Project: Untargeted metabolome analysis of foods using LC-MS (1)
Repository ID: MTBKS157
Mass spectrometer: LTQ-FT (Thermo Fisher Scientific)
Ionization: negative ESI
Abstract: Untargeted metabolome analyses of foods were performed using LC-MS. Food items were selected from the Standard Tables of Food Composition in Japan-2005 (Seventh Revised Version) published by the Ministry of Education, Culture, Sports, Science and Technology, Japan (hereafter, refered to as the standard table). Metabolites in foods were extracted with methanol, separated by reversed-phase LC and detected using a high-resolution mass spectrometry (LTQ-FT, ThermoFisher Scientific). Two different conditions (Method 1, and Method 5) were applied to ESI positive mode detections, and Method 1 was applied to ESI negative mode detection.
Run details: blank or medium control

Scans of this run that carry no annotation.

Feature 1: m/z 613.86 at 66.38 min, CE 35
- 20-100%: 613.92 596.28 595.27 588.59 578.03 575.96 569.50 568.27 567.36 553.95 545.97 540.33 525.19 517.71 516.63 502.36 471.35
- 5-20%: 594.48

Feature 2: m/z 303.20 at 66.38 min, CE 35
- 20-100%: 285.28
- 0-5%: 287.26 259.13 241.45 240.08 223.29

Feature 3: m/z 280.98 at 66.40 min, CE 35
- 20-100%: 265.13 263.12 237.13
- 5-20%: 263.98 262.49 253.35 239.18 235.02 225.09 180.82 165.17 162.95
- 0-5%: 281.12 218.52 213.41 183.04 111.21 99.27

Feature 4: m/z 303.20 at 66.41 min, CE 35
- 20-100%: 285.23
- 0-5%: 287.25 283.32 267.13 259.20 257.29

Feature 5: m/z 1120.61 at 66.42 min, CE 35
- 20-100%: 487.58 483.57

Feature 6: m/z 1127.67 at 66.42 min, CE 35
- 20-100%: 1127.45 1080.61 1039.52 1036.17

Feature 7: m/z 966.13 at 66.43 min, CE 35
- 20-100%: 901.54 806.20
- 5-20%: 947.70 931.33 926.06 921.27 902.19 798.36
- 0-5%: 428.20

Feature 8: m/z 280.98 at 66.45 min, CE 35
- 20-100%: 265.09 263.16 238.51 237.12 235.17
- 5-20%: 245.23 239.34 219.18 183.03 181.02
- 0-5%: 281.18 223.14 221.22 177.04 140.99 131.02 123.03 96.93

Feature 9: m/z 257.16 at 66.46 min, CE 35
- 20-100%: 241.26 239.19 213.17
- 5-20%: 229.24 221.12 197.13 195.24
- 0-5%: 257.19 237.20 227.21 215.25 211.11 185.14 179.14 162.95 141.20 92.81 74.85

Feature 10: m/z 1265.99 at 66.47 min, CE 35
- 20-100%: 1106.14

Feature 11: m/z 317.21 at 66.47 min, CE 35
- 20-100%: 299.28
- 0-5%: 281.22 273.21 221.15 146.91

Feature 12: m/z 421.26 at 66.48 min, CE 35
- 20-100%: 403.17 386.30 385.29 377.14 375.32 357.29 353.93 341.34 325.24
- 5-20%: 412.28 384.31 378.10 343.36 339.37 323.21 283.36 271.30 144.91
